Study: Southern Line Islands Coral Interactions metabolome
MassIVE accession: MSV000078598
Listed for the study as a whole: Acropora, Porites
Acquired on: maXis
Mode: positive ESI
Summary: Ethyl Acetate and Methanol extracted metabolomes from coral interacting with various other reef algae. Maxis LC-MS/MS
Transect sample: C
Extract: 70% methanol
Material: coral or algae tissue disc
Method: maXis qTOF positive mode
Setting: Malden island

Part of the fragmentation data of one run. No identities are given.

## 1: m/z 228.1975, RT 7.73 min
184.9654 (47), 179.0902 (46), 179.0342 (45), 163.0637 (47), 155.0569 (53), 154.9801 (45), 146.0971 (57), 145.0976 (50), 142.0218 (65), 137.0309 (63), 130.9969 (46), 129.0694 (100), 124.0060 (49), 121.0999 (57), 118.9705 (52), 105.0649 (43), 98.9764 (60), 92.9544 (47)

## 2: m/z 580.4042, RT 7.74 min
580.4009 (62), 577.3726 (22), 349.1949 (19), 326.1853 (19), 325.1742 (43), 303.1949 (19), 301.1903 (19), 279.1500 (26), 279.1208 (19), 277.1773 (26), 277.1444 (20), 265.1506 (19), 254.0783 (40), 217.1254 (22), 180.9006 (21), 174.1114 (100), 156.1021 (39), 155.0619 (21)

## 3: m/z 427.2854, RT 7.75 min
387.1478 (51), 362.2997 (69), 361.2057 (48), 329.1835 (48), 324.3225 (53), 299.1662 (62), 289.1815 (47), 263.0515 (72), 252.1589 (52), 203.1062 (60), 186.0064 (47), 177.1247 (47), 172.0414 (48), 147.1238 (62), 142.9841 (65), 135.1179 (100), 127.0723 (60), 112.9962 (55)

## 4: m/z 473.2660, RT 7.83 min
473.2716 (42), 471.3129 (44), 432.1798 (49), 431.1728 (100), 404.3334 (35), 385.2029 (43), 360.9105 (35), 341.1360 (59), 331.1772 (61), 325.1688 (46), 323.1835 (36), 322.6762 (61), 322.1647 (86), 238.1185 (40), 229.0992 (34), 189.0233 (34), 161.0646 (40), 117.0723 (35)

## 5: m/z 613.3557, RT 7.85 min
613.3501 (41), 595.4167 (33), 471.2356 (43), 374.3350 (37), 353.2269 (39), 326.1863 (33), 325.1765 (70), 313.1778 (100), 311.1432 (74), 278.1631 (58), 277.1913 (59), 249.1337 (38), 236.1018 (34), 212.1537 (43), 209.1351 (37), 171.1236 (32), 132.0903 (33), 119.0823 (32)

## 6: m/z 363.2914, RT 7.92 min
361.2913 (34), 343.1981 (46), 295.1897 (35), 257.1933 (35), 236.8458 (32), 232.0764 (39), 225.0505 (33), 184.9867 (32), 182.9840 (37), 181.0319 (36), 179.1393 (88), 167.0502 (40), 165.0216 (36), 158.9650 (31), 123.0810 (100), 111.0875 (33), 105.0690 (33), 65.0602 (33)

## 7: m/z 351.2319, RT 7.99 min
313.2073 (33), 293.2110 (55), 255.0812 (23), 234.1844 (26), 223.0840 (21), 220.1861 (22), 203.1117 (24), 202.1088 (22), 199.0813 (23), 179.1452 (100), 160.1364 (23), 149.1324 (45), 148.0159 (21), 145.1052 (21), 129.0678 (31), 123.0791 (36), 119.0802 (20), 100.0763 (21)

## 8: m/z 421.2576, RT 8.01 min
419.3112 (47), 419.2710 (100), 363.2928 (26), 363.2207 (24), 358.1669 (28), 347.3526 (23), 344.2104 (25), 302.8887 (26), 251.1295 (24), 203.1827 (23), 184.0732 (24), 180.1866 (35), 179.1062 (26), 177.1696 (26), 157.0834 (24), 153.0519 (38), 112.0798 (22), 110.1058 (28)

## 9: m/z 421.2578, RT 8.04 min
419.3149 (77), 365.2946 (45), 361.2318 (57), 333.1634 (44), 309.0471 (42), 307.1153 (42), 293.1378 (42), 291.1578 (46), 261.1405 (54), 261.1126 (42), 251.2240 (47), 223.1418 (41), 193.0810 (100), 190.1194 (45), 171.0655 (73), 169.0910 (43), 153.0928 (49), 111.0517 (44)

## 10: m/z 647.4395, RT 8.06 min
645.4364 (7), 445.2670 (4), 375.2597 (4), 363.1877 (6), 362.2035 (6), 361.2049 (18), 358.2458 (4), 347.1988 (5), 345.2301 (4), 345.1999 (8), 344.1955 (38), 343.1934 (100), 335.2641 (4), 327.2191 (15), 300.0858 (4), 232.2611 (4), 166.0867 (4), 153.0559 (3)

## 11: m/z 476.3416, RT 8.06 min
476.3390 (28), 474.3209 (15), 473.3472 (22), 365.2185 (16), 362.2067 (41), 361.2687 (15), 361.2037 (39), 345.1998 (16), 344.1956 (22), 343.1951 (100), 269.2334 (14), 193.0878 (17), 181.1227 (20), 175.1187 (14), 161.1277 (20), 135.1160 (15), 107.0839 (15), 105.0698 (14)

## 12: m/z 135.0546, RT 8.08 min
124.0813 (36), 122.0852 (100), 121.0856 (22), 120.0805 (100), 119.0617 (41), 107.0716 (59), 105.0689 (51), 105.0404 (13)

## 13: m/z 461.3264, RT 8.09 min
459.3373 (100), 459.3073 (62), 459.2242 (33), 414.3133 (32), 379.1602 (32), 373.1923 (30), 322.1360 (29), 286.1196 (31), 277.1416 (31), 265.1051 (29), 260.1155 (31), 246.1520 (35), 235.1304 (31), 193.0229 (30), 179.1487 (31), 131.0675 (30), 123.0746 (28), 123.0393 (28)

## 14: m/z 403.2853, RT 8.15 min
403.2836 (71), 401.2979 (67), 385.2673 (70), 337.2042 (73), 332.0783 (41), 319.1909 (100), 317.2431 (41), 315.2061 (42), 293.1707 (44), 291.1556 (50), 284.1135 (43), 273.1636 (42), 272.9761 (42), 246.1241 (45), 229.0994 (42), 217.0991 (49), 121.1043 (73), 99.0437 (43)

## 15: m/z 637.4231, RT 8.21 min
637.4189 (57), 635.2999 (44), 619.2525 (100), 560.2399 (62), 475.3146 (45), 339.2859 (57), 331.2228 (42), 325.2119 (54), 325.1842 (74), 321.2368 (67), 319.1772 (50), 293.1345 (44), 261.0996 (42), 251.1264 (44), 179.1781 (42), 179.1115 (47), 123.0418 (42), 55.0291 (46)

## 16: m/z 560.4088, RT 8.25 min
560.4066 (33), 558.3477 (33), 557.4700 (34), 502.3256 (39), 501.3280 (100), 498.4348 (30), 473.3636 (27), 444.2327 (28), 339.2821 (28), 335.1826 (29), 309.2431 (26), 249.1525 (52), 209.1149 (33), 193.0837 (30), 189.1601 (27), 177.0874 (33), 149.1293 (27), 104.1076 (52)

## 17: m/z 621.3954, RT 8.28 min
621.3967 (100), 619.4741 (40), 619.4258 (35), 619.3909 (39), 563.3418 (95), 445.2699 (33), 425.3305 (47), 333.1128 (33), 309.1279 (38), 305.1332 (43), 276.1950 (36), 270.1161 (41), 250.1875 (36), 245.0729 (34), 221.1738 (36), 163.1477 (32), 134.9999 (34), 117.0926 (35)

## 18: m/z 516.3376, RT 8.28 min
513.4252 (74), 513.3699 (86), 459.2927 (78), 429.3751 (94), 405.2907 (72), 399.2908 (77), 390.7858 (75), 384.8672 (72), 249.1465 (86), 237.1460 (71), 219.1715 (71), 219.1289 (71), 201.1057 (82), 175.1199 (71), 155.9629 (69), 139.1124 (100), 135.1156 (71), 113.0639 (72)

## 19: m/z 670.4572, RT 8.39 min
670.4521 (100), 668.4520 (62), 632.8897 (64), 473.2907 (65), 405.3270 (65), 391.8884 (66), 361.8681 (66), 346.1632 (69), 309.1281 (73), 285.1411 (82), 275.0816 (60), 273.1834 (66), 254.1478 (69), 187.1292 (66), 175.1305 (70), 137.1405 (68), 130.9925 (69), 129.0928 (68)

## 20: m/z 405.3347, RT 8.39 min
403.3193 (50), 403.3139 (100), 403.2811 (62), 381.2680 (34), 342.2491 (35), 270.0639 (41), 264.1891 (32), 250.1758 (93), 240.1347 (41), 221.1680 (39), 219.0891 (33), 205.0910 (40), 193.0121 (33), 178.1161 (88), 164.1039 (34), 150.0877 (56), 135.1110 (34), 107.0944 (44)

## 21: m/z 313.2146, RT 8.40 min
295.1975 (83), 288.1469 (42), 247.1025 (43), 241.2000 (40), 226.1298 (39), 203.0495 (50), 202.0440 (49), 187.1047 (46), 179.0930 (39), 164.0770 (54), 163.1071 (41), 151.0119 (51), 140.9826 (42), 137.0963 (40), 123.0836 (50), 123.0483 (50), 109.0995 (100), 107.0902 (39)

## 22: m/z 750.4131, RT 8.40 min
748.4761 (26), 711.4397 (27), 711.3780 (59), 710.3796 (62), 709.3907 (100), 433.2898 (28), 419.1592 (28), 418.1249 (26), 409.2071 (28), 377.2339 (29), 371.2152 (34), 367.1791 (27), 364.3143 (27), 281.0823 (30), 250.1784 (53), 223.1021 (30), 193.0813 (45), 174.1389 (35)

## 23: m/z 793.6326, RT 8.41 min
433.3858 (10), 409.3196 (13), 408.3096 (45), 406.2940 (13), 362.3049 (29), 291.0840 (10), 266.1697 (23), 250.1763 (100), 249.1990 (13), 248.8141 (10), 236.1598 (18), 222.1827 (21), 221.1748 (93), 206.1460 (11), 191.1312 (9), 185.0742 (8), 178.1224 (9), 164.1024 (12)

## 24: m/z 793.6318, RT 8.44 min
409.3087 (11), 408.3102 (20), 407.3152 (9), 406.2937 (19), 363.3047 (8), 362.2976 (18), 266.1720 (26), 251.1797 (18), 250.1777 (100), 236.1631 (24), 223.1841 (12), 222.1805 (26), 221.1750 (61), 220.1677 (9), 206.1493 (8), 178.1186 (8), 178.0797 (8), 164.1007 (12)

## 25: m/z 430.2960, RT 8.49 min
427.3194 (91), 401.3130 (78), 401.1939 (90), 389.3030 (78), 389.2343 (100), 375.3253 (91), 374.1773 (76), 371.2413 (91), 318.1669 (78), 311.2801 (93), 233.2146 (75), 205.0822 (76), 204.1882 (97), 179.1701 (80), 179.0742 (76), 156.0772 (75), 139.0818 (86), 132.1041 (97)

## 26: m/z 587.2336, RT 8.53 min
587.2259 (100), 585.4688 (4), 585.4177 (10), 585.3850 (6), 544.2502 (4), 543.2330 (9), 528.2048 (4), 527.4509 (5), 527.2110 (15), 512.2188 (9), 511.2126 (5), 505.3642 (5), 317.1798 (6), 293.1378 (4), 281.1353 (6), 235.1304 (4), 218.1207 (4), 210.1870 (4)

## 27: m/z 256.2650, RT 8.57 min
254.1222 (48), 241.1534 (33), 238.2642 (41), 235.1488 (31), 227.1003 (58), 224.2420 (42), 214.0395 (33), 210.2246 (41), 199.0617 (29), 173.0950 (50), 169.0031 (44), 168.1736 (53), 149.9935 (43), 145.0957 (33), 120.0770 (46), 98.0676 (53), 95.0856 (100), 91.0530 (48)

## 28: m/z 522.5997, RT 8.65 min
522.5967 (100), 479.2762 (13), 465.2325 (10), 457.3797 (9), 381.0775 (9), 377.2060 (10), 356.9215 (9), 319.7189 (11), 297.2691 (12), 253.0669 (9), 249.1121 (11), 207.0939 (10), 205.0853 (10), 182.9894 (10), 166.0818 (9), 161.0572 (8), 144.0858 (9), 123.0306 (10)

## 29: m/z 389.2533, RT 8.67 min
389.2507 (100), 387.2464 (25), 347.2322 (18), 331.2522 (16), 329.1618 (18), 320.1961 (19), 320.1356 (19), 268.0888 (23), 241.1939 (16), 234.0912 (18), 210.0720 (16), 179.1377 (19), 175.1490 (17), 172.1199 (19), 169.0396 (20), 148.0113 (18), 134.0974 (18), 123.0816 (17)

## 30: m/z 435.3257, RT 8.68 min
433.3811 (45), 403.3622 (41), 391.2466 (69), 389.2301 (41), 375.2615 (43), 363.2516 (42), 363.2137 (44), 347.2270 (100), 325.2052 (41), 321.2013 (41), 307.2275 (50), 265.1056 (40), 235.1704 (47), 223.1498 (41), 203.1177 (48), 183.0613 (41), 164.9297 (44), 151.1587 (40)

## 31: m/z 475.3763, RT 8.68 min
475.3759 (100), 473.3874 (68), 472.3374 (22), 435.3289 (21), 419.2776 (23), 415.1918 (23), 347.1399 (20), 331.2559 (23), 322.1937 (21), 319.1250 (20), 313.1930 (24), 304.0888 (20), 219.1040 (20), 189.0373 (20), 187.1511 (20), 153.0907 (25), 135.0602 (22), 111.0813 (20)

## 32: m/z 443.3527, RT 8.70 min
443.3484 (100), 441.3512 (44), 396.2581 (19), 387.8875 (19), 387.1862 (18), 386.3133 (17), 357.2636 (19), 311.1855 (21), 300.2689 (18), 243.1233 (22), 242.0538 (17), 222.9088 (19), 199.0646 (20), 197.0423 (21), 123.0770 (17), 123.0464 (18), 121.0605 (20), 106.9522 (19)

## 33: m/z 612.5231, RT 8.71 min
610.4203 (66), 609.3010 (60), 533.3665 (56), 426.8384 (58), 383.1823 (56), 347.2452 (62), 341.3069 (56), 312.1588 (59), 298.2011 (75), 297.2043 (100), 285.1712 (60), 252.1116 (61), 247.1087 (58), 240.2364 (55), 216.9166 (61), 195.0942 (60), 161.0975 (60), 137.0997 (60)

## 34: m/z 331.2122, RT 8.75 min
331.2089 (100), 247.1026 (26), 233.0752 (26), 225.1253 (24), 212.1570 (21), 207.1828 (29), 204.1089 (22), 192.1091 (22), 179.1330 (25), 177.0851 (22), 151.1465 (23), 149.1321 (24), 147.1191 (23), 121.1058 (34), 119.0869 (28), 101.0685 (21), 100.0765 (22), 98.9785 (28)

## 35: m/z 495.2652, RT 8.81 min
495.2636 (100), 493.3302 (14), 439.1963 (12), 394.3825 (15), 350.2113 (14), 327.1965 (23), 301.1733 (13), 285.1344 (13), 279.1735 (13), 275.2070 (12), 256.2578 (36), 208.0775 (13), 199.0113 (15), 193.0887 (18), 191.1116 (13), 181.1203 (14), 173.0585 (13), 159.1167 (13)

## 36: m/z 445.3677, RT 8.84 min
445.3639 (100), 443.3507 (16), 443.2399 (9), 403.2102 (8), 375.2162 (7), 331.1834 (7), 311.0945 (10), 276.2978 (8), 274.1714 (7), 259.1039 (8), 237.0758 (8), 207.0969 (7), 206.1556 (7), 195.0777 (7), 175.0805 (7), 137.0637 (7), 132.9819 (7), 86.8635 (8)

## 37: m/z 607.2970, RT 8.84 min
607.2937 (100), 605.4399 (26), 605.3756 (15), 588.4689 (12), 547.2672 (20), 433.3894 (12), 402.0002 (12), 386.1846 (13), 317.6725 (12), 295.1557 (12), 274.1153 (14), 271.1511 (12), 227.0406 (12), 220.9435 (12), 153.0143 (11), 144.0811 (11), 117.0906 (11), 96.0794 (13)

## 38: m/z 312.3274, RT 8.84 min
312.3275 (100), 256.2591 (35), 253.1430 (35), 243.1079 (33), 242.2801 (26), 227.0946 (26), 177.0719 (28), 175.1148 (28), 165.0140 (34), 152.1489 (32), 149.0956 (30), 139.0984 (31), 137.1313 (31), 133.0990 (33), 123.1168 (40), 121.1031 (34), 115.0813 (39), 115.0407 (36)

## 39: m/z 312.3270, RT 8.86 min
310.3058 (59), 256.2620 (61), 253.1396 (100), 242.1125 (95), 193.1530 (66), 180.0103 (63), 160.1239 (73), 147.1165 (54), 145.0957 (75), 137.8686 (54), 133.0667 (93), 119.0846 (69), 119.0368 (59), 116.9807 (90), 114.1288 (64), 114.0650 (75), 110.1017 (59), 109.0994 (64)

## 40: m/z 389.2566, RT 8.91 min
389.2534 (100), 387.2426 (21), 372.1506 (17), 333.2757 (18), 331.1716 (16), 329.2367 (18), 329.1789 (22), 307.2510 (15), 271.1274 (14), 252.0447 (18), 225.0859 (15), 215.0887 (17), 215.0128 (14), 205.1361 (18), 179.1379 (16), 149.0247 (23), 123.0811 (16), 111.0768 (16)

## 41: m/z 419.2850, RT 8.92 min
417.2941 (100), 417.2333 (77), 359.2596 (43), 331.2549 (44), 307.1569 (48), 299.1209 (43), 289.1810 (43), 277.1380 (51), 259.1724 (45), 251.1229 (46), 237.1027 (49), 208.1086 (47), 207.0544 (49), 203.0377 (48), 165.0622 (49), 139.0159 (44), 121.0887 (51), 111.0831 (51)

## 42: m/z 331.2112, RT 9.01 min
329.1971 (58), 297.1656 (62), 291.1441 (80), 268.2610 (62), 258.1609 (78), 241.1037 (69), 227.1631 (89), 192.1196 (73), 175.0406 (85), 174.9722 (65), 173.1367 (100), 164.1047 (91), 161.1251 (69), 158.8894 (69), 137.1286 (89), 121.0975 (91), 119.0909 (67), 99.0832 (100)

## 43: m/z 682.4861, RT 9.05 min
682.4785 (88), 680.4524 (12), 679.5903 (12), 679.4631 (26), 670.6462 (12), 540.4565 (12), 538.4661 (16), 528.4773 (13), 372.2600 (12), 366.6668 (15), 359.2048 (11), 305.2368 (23), 304.2282 (100), 301.1223 (11), 271.1418 (12), 237.1775 (12), 189.1664 (11), 173.1585 (12)

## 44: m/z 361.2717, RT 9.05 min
359.1923 (45), 321.2448 (56), 313.2156 (50), 302.1801 (44), 301.1396 (83), 300.2422 (46), 271.1515 (44), 251.1032 (45), 205.1942 (50), 186.1400 (68), 179.1429 (100), 157.9833 (43), 149.0231 (49), 147.1122 (41), 138.0959 (40), 137.0966 (47), 133.1039 (60), 125.1550 (50)

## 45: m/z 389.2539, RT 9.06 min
387.2394 (72), 387.2258 (45), 387.2083 (100), 345.1244 (47), 333.1968 (45), 287.1519 (45), 278.0613 (52), 276.1694 (46), 251.2251 (58), 229.0971 (44), 221.1124 (43), 215.1248 (43), 191.0654 (43), 159.1160 (54), 155.1021 (45), 121.0346 (51), 110.0102 (50), 107.0926 (44)

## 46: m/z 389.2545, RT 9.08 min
389.2502 (100), 384.6956 (15), 319.1888 (16), 302.1550 (16), 295.0769 (20), 277.1817 (17), 277.1055 (17), 208.1722 (22), 205.0852 (18), 176.0615 (16), 175.9215 (16), 167.0708 (16), 166.0818 (16), 149.0247 (26), 133.0989 (19), 123.1167 (18), 122.0566 (21), 110.0704 (15)

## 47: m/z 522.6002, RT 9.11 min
522.5969 (100), 520.3290 (10), 519.3676 (8), 506.5840 (8), 464.5172 (21), 461.3639 (7), 456.3118 (7), 455.3062 (17), 311.1469 (9), 237.1461 (11), 227.2594 (7), 227.1514 (6), 193.1918 (6), 181.1176 (10), 179.1915 (7), 171.8874 (8), 138.1001 (7), 123.0382 (7)

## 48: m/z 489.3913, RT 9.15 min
489.3888 (33), 487.3818 (39), 487.3417 (36), 445.2527 (18), 430.3238 (25), 419.3788 (18), 418.2520 (35), 417.2543 (83), 393.2247 (18), 374.9899 (17), 362.1946 (100), 361.1918 (71), 307.1850 (19), 277.1784 (19), 238.2659 (19), 235.1456 (19), 123.1166 (19), 123.0415 (17)

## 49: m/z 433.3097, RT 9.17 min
431.3485 (100), 431.2814 (65), 415.2491 (69), 389.3008 (49), 373.2010 (52), 345.2904 (55), 334.2162 (56), 319.1858 (54), 307.2348 (59), 301.2152 (51), 231.2135 (56), 203.1718 (52), 187.1132 (54), 184.8901 (51), 178.1012 (58), 158.9621 (60), 151.1173 (54), 118.0922 (60)

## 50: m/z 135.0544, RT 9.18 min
122.0966 (46), 121.0885 (100), 120.0804 (40), 119.0588 (46), 118.9697 (44), 106.0631 (47), 81.9995 (13), 76.8789 (38)

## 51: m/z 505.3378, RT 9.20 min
505.3330 (100), 503.4082 (47), 503.3581 (50), 503.3009 (26), 502.4001 (30), 486.3905 (39), 443.3535 (30), 436.0169 (66), 403.2229 (27), 385.3057 (25), 333.2735 (40), 319.2393 (25), 293.2069 (26), 265.1028 (25), 261.0835 (24), 219.1544 (28), 192.9711 (27), 113.0854 (27)

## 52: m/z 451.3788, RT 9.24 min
451.3801 (100), 449.3630 (31), 449.2846 (45), 335.1970 (30), 330.2089 (27), 321.1719 (29), 301.1437 (31), 273.0941 (33), 272.1509 (28), 271.1405 (31), 267.0171 (29), 223.0971 (35), 180.0991 (30), 149.0272 (34), 139.0746 (28), 121.0992 (30), 109.1022 (55), 109.0660 (30)

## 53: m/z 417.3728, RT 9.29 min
417.3693 (100), 415.3510 (50), 415.3291 (35), 373.3048 (27), 373.2526 (32), 361.2026 (31), 317.1516 (26), 306.2343 (26), 285.0710 (27), 265.1188 (29), 263.1586 (26), 251.0545 (26), 231.1378 (29), 219.0571 (25), 216.9222 (27), 165.0679 (25), 123.0768 (26), 103.0148 (25)

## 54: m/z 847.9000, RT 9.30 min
845.5045 (4), 710.5008 (3), 512.5688 (11), 511.5648 (36), 510.5621 (100), 508.5463 (9), 483.5253 (5), 482.5321 (8), 481.2568 (5), 438.5059 (16), 405.2363 (3), 375.0870 (3), 357.2000 (3), 352.2146 (3), 338.3427 (4), 331.2052 (3), 309.1947 (3), 214.1446 (3)

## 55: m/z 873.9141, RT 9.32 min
830.2711 (12), 572.4059 (10), 541.5618 (9), 539.5944 (10), 538.5906 (35), 537.5789 (74), 536.5766 (100), 486.3658 (8), 465.3659 (8), 411.0736 (9), 389.0844 (9), 381.0701 (8), 338.3440 (8), 251.1268 (8), 233.1816 (8), 167.1095 (8), 115.1005 (7), 55.9603 (9)

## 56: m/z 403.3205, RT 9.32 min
403.3190 (100), 401.2844 (67), 400.2782 (79), 346.2523 (78), 345.2318 (59), 343.2440 (61), 322.6980 (68), 317.1761 (64), 289.1446 (61), 277.1488 (58), 250.0713 (66), 249.1060 (59), 219.0598 (67), 217.1521 (86), 187.1457 (88), 119.0869 (66), 107.0841 (63), 90.0872 (62)

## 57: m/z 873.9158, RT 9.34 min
871.5952 (7), 870.3517 (6), 707.5202 (7), 700.0015 (6), 572.3773 (9), 538.5883 (42), 537.5760 (49), 536.5737 (100), 529.4837 (7), 438.5042 (11), 419.9614 (6), 393.1572 (6), 338.3460 (9), 226.9496 (6), 215.1470 (7), 177.1667 (7), 135.0760 (6), 132.9953 (7)

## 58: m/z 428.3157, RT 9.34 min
425.4760 (38), 425.2435 (41), 411.1894 (37), 410.2657 (40), 331.1897 (41), 249.0706 (40), 226.9470 (100), 224.1403 (41), 219.1357 (39), 183.0563 (39), 181.0836 (42), 173.0764 (36), 161.0416 (44), 158.9704 (36), 133.0963 (41), 123.0789 (44), 111.1188 (46), 97.0668 (39)

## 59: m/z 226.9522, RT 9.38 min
198.0801 (79), 196.0879 (90), 172.1693 (74), 152.1046 (87), 151.1463 (100), 128.0005 (28), 116.9742 (79), 114.9531 (100)

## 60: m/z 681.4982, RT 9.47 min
681.4897 (65), 679.5598 (33), 679.5259 (37), 679.4654 (67), 678.5451 (32), 677.4402 (24), 663.4612 (28), 639.4501 (33), 638.4592 (100), 558.4758 (29), 541.4810 (29), 540.4725 (91), 445.3673 (26), 340.2530 (26), 304.2834 (26), 190.0925 (25), 164.0100 (40), 137.1384 (27)

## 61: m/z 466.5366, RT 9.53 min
466.5333 (100), 464.5700 (2), 464.5198 (14), 464.3033 (5), 463.3801 (3), 428.3040 (2), 393.2294 (3), 329.0535 (2), 242.2800 (2), 226.9567 (2), 221.1149 (2), 191.1833 (2), 167.1404 (2), 165.1675 (2), 151.1479 (3), 135.1134 (2), 125.0990 (2), 123.0395 (2)

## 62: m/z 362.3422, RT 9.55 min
319.1111 (66), 273.1871 (51), 263.1230 (52), 204.1460 (51), 179.1440 (55), 155.0300 (61), 153.0809 (57), 147.1144 (52), 138.0302 (55), 137.1291 (68), 133.0692 (50), 128.9551 (63), 126.1320 (59), 124.0861 (67), 123.0772 (85), 122.0328 (55), 121.1045 (57), 90.9742 (100)

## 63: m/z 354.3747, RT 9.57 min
354.3697 (61), 335.7336 (31), 310.2068 (43), 285.3037 (45), 284.2978 (100), 266.2929 (38), 252.2697 (39), 240.0854 (45), 203.0779 (32), 189.0044 (41), 165.0856 (37), 149.1369 (37), 137.0334 (33), 135.0740 (36), 111.1106 (41), 110.1080 (37), 107.0882 (36), 89.9398 (34)

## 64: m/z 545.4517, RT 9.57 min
545.4529 (100), 543.4335 (73), 543.2513 (24), 542.4216 (53), 527.4427 (31), 499.4315 (23), 457.4396 (25), 390.2000 (23), 389.2999 (23), 387.1590 (23), 333.2777 (25), 331.2738 (24), 235.1246 (23), 233.1207 (37), 165.1265 (23), 135.0069 (23), 123.0417 (39), 99.0814 (27)

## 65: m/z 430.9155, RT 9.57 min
429.3754 (63), 429.3083 (42), 392.3811 (44), 387.3391 (41), 373.2165 (40), 365.1993 (41), 345.2344 (49), 333.2002 (41), 293.1348 (41), 261.1409 (41), 241.1443 (50), 237.0880 (52), 235.1246 (39), 226.9473 (47), 183.1053 (41), 143.1032 (39), 123.0439 (43), 106.9502 (100)

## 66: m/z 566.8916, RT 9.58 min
565.3835 (43), 564.3764 (73), 563.3735 (46), 548.5757 (30), 546.3241 (26), 521.5907 (35), 520.5821 (47), 437.2846 (27), 421.9879 (33), 363.9475 (27), 362.9295 (68), 294.9413 (28), 282.3183 (34), 259.2339 (28), 227.9578 (27), 226.9508 (100), 215.1476 (27), 109.0974 (25)

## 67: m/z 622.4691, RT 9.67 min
622.4616 (100), 620.4005 (10), 619.4012 (11), 551.2592 (13), 545.4594 (9), 486.9541 (9), 467.3000 (8), 408.2577 (9), 337.1576 (10), 307.2798 (9), 288.1369 (9), 282.3153 (10), 279.2269 (10), 243.1235 (10), 213.1758 (9), 169.1586 (10), 164.9195 (8), 109.1016 (8)

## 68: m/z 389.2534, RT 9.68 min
389.2514 (100), 387.2369 (23), 347.1858 (9), 333.2835 (10), 317.1367 (8), 303.2283 (11), 291.2294 (11), 287.1509 (11), 278.1323 (10), 196.1130 (9), 195.1387 (10), 191.1748 (8), 191.0840 (11), 188.9878 (9), 163.1044 (13), 149.0297 (11), 147.0707 (11), 146.8294 (11)

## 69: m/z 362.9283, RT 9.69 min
361.2732 (70), 361.2254 (71), 361.1587 (27), 346.1963 (26), 305.1396 (27), 304.2134 (26), 304.1232 (21), 293.1721 (40), 279.2099 (26), 248.1861 (20), 226.9515 (33), 206.1440 (21), 177.1617 (22), 161.1278 (20), 158.9648 (100), 128.8622 (21), 125.1078 (23), 125.0188 (21)

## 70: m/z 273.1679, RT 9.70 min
273.1705 (100), 218.0859 (13), 162.0414 (22), 157.1361 (5), 143.0081 (39), 137.0987 (28), 133.0970 (37), 123.0859 (37), 113.0302 (27), 109.1017 (35), 106.0732 (43), 70.0937 (22)

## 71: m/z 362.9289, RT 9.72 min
361.2693 (100), 361.2263 (38), 361.1704 (20), 360.3313 (12), 360.2725 (12), 331.2777 (11), 307.2416 (15), 307.1474 (12), 263.9986 (13), 259.1860 (12), 235.1309 (13), 229.0807 (12), 226.9564 (16), 195.1279 (11), 162.0895 (11), 158.9663 (53), 137.1360 (13), 131.0701 (12)

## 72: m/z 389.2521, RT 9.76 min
389.2498 (100), 387.2320 (18), 387.1818 (14), 343.1331 (10), 323.1909 (14), 321.1974 (12), 287.1577 (10), 275.1144 (13), 273.1208 (11), 259.2017 (11), 233.1084 (11), 231.1343 (11), 191.1033 (10), 179.1409 (11), 173.0113 (10), 150.0960 (13), 121.0627 (11), 95.0792 (10)

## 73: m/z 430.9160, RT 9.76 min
429.3036 (37), 429.2620 (35), 387.2958 (64), 387.2567 (37), 375.3179 (36), 373.2784 (44), 365.1940 (40), 345.2009 (40), 341.1856 (38), 279.1900 (34), 277.1382 (41), 250.1969 (37), 250.1497 (41), 226.9470 (63), 165.0804 (41), 160.9662 (38), 158.9628 (100), 123.1186 (37)

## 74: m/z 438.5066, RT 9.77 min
438.5002 (100), 371.1592 (12), 325.1547 (11), 323.1408 (14), 308.8760 (11), 265.1701 (12), 254.2873 (11), 236.1418 (11), 217.1050 (11), 209.1871 (11), 200.8602 (11), 182.0858 (13), 173.0165 (11), 162.0107 (11), 151.1463 (12), 146.8728 (14), 137.1009 (11), 123.1233 (12)
